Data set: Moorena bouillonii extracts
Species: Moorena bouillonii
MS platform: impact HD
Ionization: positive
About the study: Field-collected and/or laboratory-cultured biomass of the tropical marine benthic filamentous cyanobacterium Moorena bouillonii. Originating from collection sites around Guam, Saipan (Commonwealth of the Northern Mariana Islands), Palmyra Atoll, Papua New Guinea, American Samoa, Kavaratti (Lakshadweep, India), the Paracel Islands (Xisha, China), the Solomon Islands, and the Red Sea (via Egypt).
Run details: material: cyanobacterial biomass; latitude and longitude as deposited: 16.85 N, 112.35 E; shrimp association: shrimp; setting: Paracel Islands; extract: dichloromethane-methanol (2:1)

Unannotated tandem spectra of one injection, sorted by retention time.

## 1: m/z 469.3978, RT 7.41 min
122.0761 (6), 123.0176 (6), 237.0932 (7), 251.1568 (6), 449.3714 (6), 466.3536 (8), 466.4066 (10), 467.4008 (11), 469.3976 (100)

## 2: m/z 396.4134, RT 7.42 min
130.1338 (13), 134.0720 (2), 147.0578 (2), 159.0948 (1), 225.1445 (1), 284.2824 (3), 340.3488 (15), 341.3509 (5), 394.1985 (1), 394.2961 (2), 394.3400 (17), 396.4125 (100)

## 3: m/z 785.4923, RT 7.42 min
123.0175 (1), 398.2798 (1), 617.4794 (6), 618.4744 (3), 619.4843 (1), 685.4615 (1), 691.4524 (6), 692.4497 (3), 782.5703 (1), 783.2048 (3), 783.5113 (2), 783.5616 (2), 783.6169 (2), 785.4920 (100)

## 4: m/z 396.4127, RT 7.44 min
130.1338 (12), 131.1354 (1), 134.0724 (1), 171.0940 (1), 284.2828 (4), 340.3510 (14), 341.3545 (2), 394.2609 (1), 394.3022 (2), 394.3404 (12), 394.3961 (1), 396.4127 (100)

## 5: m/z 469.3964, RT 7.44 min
93.0391 (5), 109.0731 (5), 123.0142 (6), 123.0912 (10), 454.3987 (5), 466.4128 (6), 467.3271 (5), 467.4130 (11), 469.3973 (100)

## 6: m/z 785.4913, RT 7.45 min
257.1416 (2), 295.1438 (1), 355.0652 (3), 441.3015 (2), 467.1959 (2), 617.4745 (5), 618.4805 (4), 635.3817 (3), 691.4484 (16), 692.4528 (6), 693.4350 (2), 782.1915 (2), 783.1948 (2), 783.4193 (1), 783.5026 (2), 783.5761 (3), 785.4933 (100)

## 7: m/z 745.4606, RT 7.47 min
214.9866 (1), 432.2422 (1), 693.4534 (2), 701.4313 (1), 702.4099 (2), 703.4066 (1), 708.4465 (1), 709.4709 (1), 710.4470 (1), 711.4289 (1), 713.4316 (1), 742.4611 (2), 743.4683 (2), 743.5505 (1), 743.7242 (1), 745.4601 (100)

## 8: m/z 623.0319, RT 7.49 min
269.9232 (5), 289.9310 (7), 291.9242 (5), 311.9364 (4), 329.9485 (4), 331.9440 (10), 351.9508 (8), 353.9476 (4), 373.9576 (4), 393.9635 (22), 413.9692 (13), 415.9672 (14), 455.9833 (17), 457.9785 (6), 475.9899 (20), 477.9854 (36), 478.9834 (4), 540.0037 (90), 541.0072 (10), 558.0153 (29), 559.0165 (4), 623.0319 (100)

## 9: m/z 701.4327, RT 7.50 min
355.0619 (1), 400.2842 (1), 535.4288 (1), 669.4070 (1), 699.4161 (2), 699.5195 (2), 701.4322 (100)

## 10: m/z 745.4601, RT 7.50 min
432.2386 (1), 434.2405 (1), 693.4580 (1), 694.4539 (1), 701.4300 (2), 702.4014 (1), 708.4557 (1), 710.4407 (1), 713.4247 (1), 714.4315 (1), 742.4606 (4), 743.4615 (2), 745.4592 (100)

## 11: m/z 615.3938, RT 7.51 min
275.1038 (1), 481.2792 (2), 482.2819 (1), 612.4665 (1), 613.4378 (1), 613.4866 (1), 615.3934 (100)

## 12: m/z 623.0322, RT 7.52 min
269.9246 (3), 289.9308 (4), 290.9138 (4), 331.9437 (8), 351.9503 (8), 353.9469 (4), 393.9633 (17), 413.9705 (14), 415.9660 (11), 455.9822 (16), 457.9791 (6), 475.9894 (16), 477.9859 (33), 540.0037 (88), 541.0052 (8), 558.0140 (30), 623.0317 (100)
